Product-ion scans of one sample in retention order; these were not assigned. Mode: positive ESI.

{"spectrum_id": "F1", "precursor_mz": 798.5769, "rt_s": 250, "peakList": [[391.281, 100], [149.023, 18], [798.577, 11], [279.159, 7], [167.033, 6], [261.148, 3], [408.309, 2], [113.133, 2]]}

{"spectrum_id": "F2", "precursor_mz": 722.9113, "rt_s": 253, "peakList": [[274.092, 100], [722.907, 73], [292.103, 62], [520.517, 49], [264.267, 49], [682.553, 25], [520.496, 24], [502.494, 18], [713.900, 17], [700.576, 13], [167.033, 10], [538.514, 10], [197.043, 8], [256.084, 8]]}

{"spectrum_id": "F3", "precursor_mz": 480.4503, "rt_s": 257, "peakList": [[480.455, 100], [59.064, 46], [281.049, 45], [223.062, 32], [207.030, 21], [463.129, 20], [355.071, 19], [373.092, 16], [225.045, 15], [297.082, 13], [297.097, 13], [127.073, 11], [371.092, 11], [266.999, 10]]}

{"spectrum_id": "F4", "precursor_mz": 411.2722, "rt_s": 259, "peakList": [[217.017, 100], [351.257, 13], [369.271, 5], [232.984, 3], [411.267, 2], [150.028, 2], [292.998, 2], [217.110, 2], [235.029, 1], [348.982, 1]]}

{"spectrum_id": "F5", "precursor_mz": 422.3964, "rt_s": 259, "peakList": [[422.396, 100], [195.039, 84], [405.305, 49], [405.323, 33], [405.379, 28], [405.363, 22], [327.037, 21], [270.975, 17], [116.971, 17], [363.291, 15], [279.159, 13], [95.088, 13], [258.006, 13], [223.124, 12]]}

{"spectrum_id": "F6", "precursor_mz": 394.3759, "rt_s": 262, "peakList": [[394.373, 100], [195.122, 84], [59.065, 83], [377.263, 66], [232.981, 53], [293.006, 43], [311.012, 40], [377.333, 39], [377.313, 34], [133.085, 26], [250.991, 25], [149.022, 24], [150.031, 20], [195.026, 16]]}

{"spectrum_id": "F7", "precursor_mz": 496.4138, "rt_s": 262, "peakList": [[283.176, 100], [177.115, 26], [479.400, 18], [133.083, 13], [89.060, 12], [436.314, 11], [217.017, 11], [297.153, 10], [395.240, 9], [195.032, 7], [133.092, 6], [59.063, 4], [195.122, 4], [97.101, 3]]}

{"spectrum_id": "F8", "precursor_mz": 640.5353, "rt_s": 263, "peakList": [[640.532, 100], [623.494, 13], [597.112, 7], [519.472, 7], [133.084, 5], [89.060, 4], [177.110, 3]]}

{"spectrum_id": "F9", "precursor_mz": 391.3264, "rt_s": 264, "peakList": [[149.023, 100], [391.332, 23], [167.033, 12], [279.159, 7], [71.087, 4], [195.036, 3], [303.011, 3], [261.148, 3], [197.041, 3], [121.029, 2], [113.134, 2], [123.116, 2], [57.073, 2], [196.040, 2]]}

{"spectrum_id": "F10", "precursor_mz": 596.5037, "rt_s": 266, "peakList": [[596.509, 100], [579.485, 29], [477.396, 12], [133.087, 5], [327.203, 3], [177.113, 3], [341.343, 3], [89.060, 3], [561.460, 2], [221.144, 2], [385.377, 1], [209.149, 1], [563.052, 1], [561.429, 1]]}

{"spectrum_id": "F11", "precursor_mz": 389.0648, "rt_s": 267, "peakList": [[195.036, 100], [116.969, 31], [371.054, 23], [389.062, 6], [134.980, 4], [152.988, 2], [329.009, 2]]}

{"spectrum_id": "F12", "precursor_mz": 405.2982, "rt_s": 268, "peakList": [[149.024, 100], [405.296, 84], [282.961, 33], [71.087, 29], [238.916, 24], [195.038, 23], [57.072, 18], [113.131, 18], [85.105, 16], [342.970, 14], [284.930, 13], [127.146, 12], [387.311, 12], [260.968, 10]]}

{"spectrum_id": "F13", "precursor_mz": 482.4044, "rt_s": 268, "peakList": [[482.400, 100], [283.174, 70], [465.380, 17], [133.085, 14], [89.063, 11], [177.113, 9], [421.961, 8], [283.048, 6], [299.077, 5], [225.055, 3], [208.028, 3], [195.043, 3], [209.030, 2], [57.074, 1]]}

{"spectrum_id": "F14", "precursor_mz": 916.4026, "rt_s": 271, "peakList": [[899.375, 100], [899.351, 14], [916.402, 8], [899.417, 7], [829.393, 3], [821.316, 3], [812.173, 3], [781.297, 3], [810.273, 2]]}

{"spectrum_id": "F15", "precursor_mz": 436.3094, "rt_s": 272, "peakList": [[436.308, 100], [376.287, 62], [394.299, 22], [374.276, 8], [98.975, 2], [412.299, 2], [276.165, 1], [419.318, 1], [372.258, 1], [419.306, 1], [194.100, 1], [392.286, 1]]}

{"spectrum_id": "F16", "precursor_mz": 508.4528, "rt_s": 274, "peakList": [[491.429, 100], [508.457, 75], [239.148, 15], [89.062, 7], [133.084, 6], [491.282, 6], [71.085, 3], [177.113, 3], [435.398, 3], [85.108, 3], [434.396, 2], [385.370, 2], [195.028, 2], [403.357, 1]]}

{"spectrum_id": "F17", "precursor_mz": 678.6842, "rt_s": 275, "peakList": [[339.345, 100], [340.347, 90], [678.682, 87], [338.343, 37], [341.350, 35], [341.094, 11], [323.319, 11], [322.320, 10], [304.310, 6], [305.313, 6], [321.310, 4], [324.329, 3], [303.307, 3], [241.240, 2]]}

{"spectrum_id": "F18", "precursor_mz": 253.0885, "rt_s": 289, "peakList": [[195.036, 100], [116.969, 70], [59.064, 39], [253.090, 11], [134.980, 5], [114.952, 3], [152.989, 3], [88.938, 3], [118.984, 1]]}

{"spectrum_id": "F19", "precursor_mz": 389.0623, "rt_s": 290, "peakList": [[195.036, 100], [116.969, 34], [371.053, 20], [389.065, 6], [134.980, 4], [152.989, 2], [329.009, 1], [159.014, 1]]}

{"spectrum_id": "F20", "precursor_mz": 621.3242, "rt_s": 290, "peakList": [[509.185, 100], [565.242, 71], [453.125, 27], [279.115, 24], [335.176, 21], [223.052, 20], [271.206, 18], [433.153, 12], [397.061, 7], [243.176, 7], [215.144, 7], [241.059, 4], [159.082, 4], [197.132, 3]]}

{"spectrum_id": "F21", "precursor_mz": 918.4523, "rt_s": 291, "peakList": [[918.455, 100], [503.185, 72], [831.418, 24], [901.404, 5], [831.386, 4], [901.435, 4], [521.196, 3], [809.456, 3], [223.974, 3], [915.484, 2], [733.463, 2]]}

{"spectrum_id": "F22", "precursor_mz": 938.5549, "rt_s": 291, "peakList": [[938.562, 100], [837.429, 22], [695.487, 22], [880.513, 17], [792.922, 8], [695.513, 6], [880.479, 6], [548.527, 4], [520.472, 4], [518.478, 4], [59.064, 3], [647.367, 2], [658.230, 2]]}

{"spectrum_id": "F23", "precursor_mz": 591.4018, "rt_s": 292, "peakList": [[533.351, 100], [591.400, 49], [59.063, 12], [427.030, 4], [427.006, 3], [296.941, 3], [511.420, 2], [533.394, 1]]}

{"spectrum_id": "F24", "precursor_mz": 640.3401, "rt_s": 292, "peakList": [[623.313, 100], [640.332, 21], [567.252, 14], [511.185, 13], [510.178, 6], [511.204, 6], [566.248, 4], [622.305, 4], [280.113, 4], [510.190, 4], [223.050, 3], [509.172, 2], [454.121, 2], [272.211, 2]]}

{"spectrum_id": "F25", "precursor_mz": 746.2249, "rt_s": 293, "peakList": [[737.425, 100], [274.091, 83], [746.231, 73], [549.541, 53], [548.531, 51], [292.104, 50], [264.271, 26], [728.420, 16], [59.064, 15], [518.468, 14], [293.105, 13], [197.042, 12], [167.034, 10], [517.469, 9]]}

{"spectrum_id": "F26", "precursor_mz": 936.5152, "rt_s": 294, "peakList": [[517.467, 100], [919.492, 38], [518.476, 32], [657.228, 22], [548.534, 16], [274.092, 10], [521.161, 9], [936.524, 9], [695.510, 5], [919.384, 5], [819.276, 5], [710.594, 4], [292.104, 4], [204.085, 3]]}

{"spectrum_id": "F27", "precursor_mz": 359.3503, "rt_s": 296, "peakList": [[342.096, 100], [238.997, 22], [136.928, 15], [298.997, 11], [196.955, 11], [298.952, 10], [154.942, 10], [217.012, 8], [214.961, 8], [196.985, 7], [298.962, 7], [239.037, 6], [316.956, 5], [89.062, 4]]}

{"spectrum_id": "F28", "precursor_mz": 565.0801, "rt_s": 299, "peakList": [[371.053, 100], [195.035, 25], [329.007, 16], [565.076, 8], [310.993, 7], [268.951, 4], [116.969, 2], [192.901, 2], [353.038, 1], [161.033, 1], [184.855, 1], [252.952, 1]]}

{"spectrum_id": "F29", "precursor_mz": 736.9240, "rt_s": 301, "peakList": [[547.475, 100], [111.094, 35], [274.096, 34], [292.106, 30], [518.492, 24], [548.532, 22], [264.264, 19], [256.085, 11], [547.511, 8], [59.064, 5]]}

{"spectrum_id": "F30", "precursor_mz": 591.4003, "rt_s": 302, "peakList": [[533.347, 100], [591.403, 32], [59.065, 9], [427.020, 8]]}

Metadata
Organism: Mus musculus
Material: Retina
Genotype: db/m control
Method: positive ion mode
Health: control
Study: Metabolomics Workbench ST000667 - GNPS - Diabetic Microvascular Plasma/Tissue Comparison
